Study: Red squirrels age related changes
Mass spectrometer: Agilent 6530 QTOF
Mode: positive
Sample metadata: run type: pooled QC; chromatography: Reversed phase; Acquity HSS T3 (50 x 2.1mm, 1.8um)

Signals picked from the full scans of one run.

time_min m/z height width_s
20.04 311.130 2.5e3 4
20.04 612.289 3.1e3 6
20.04 309.128 2.4e3 7
20.06 281.176 3.0e3 5
20.06 307.190 2.9e3 6
20.08 519.261 5.0e3 3
20.09 372.310 3.4e3 5
20.10 330.249 5.6e3 4
20.11 239.165 1.0e4 6
20.11 289.179 7.1e3 5
20.11 354.247 5.5e3 5
20.13 381.262 6.5e3 4
20.13 267.194 4.3e3 5
20.14 522.286 3.5e3 10
20.14 293.207 2.3e3 11
20.14 464.284 7.0e3 11
20.14 333.206 5.2e3 5
20.14 311.221 2.3e3 10
20.19 432.333 1.1e4 5
20.20 259.188 5.1e3 4
20.20 147.066 3.4e3 4
20.20 365.231 2.4e3 14
20.21 129.054 4.5e3 6
20.21 305.173 3.6e3 7
20.22 249.185 9.0e3 5
20.22 167.018 5.0e3 4
20.22 221.154 3.2e3 6
20.22 365.137 2.9e3 5
20.23 365.226 2.4e3 4
20.24 301.144 4.5e3 5
20.24 181.159 3.3e3 5
20.24 295.224 2.9e3 12
20.25 241.180 1.2e4 5
20.25 635.378 2.5e3 5
20.26 143.961 9.0e3 72
20.29 381.263 8.0e3 5
20.29 267.194 3.8e3 8
20.30 310.235 2.8e3 5
20.31 225.150 9.4e3 5
20.31 291.195 2.7e3 11
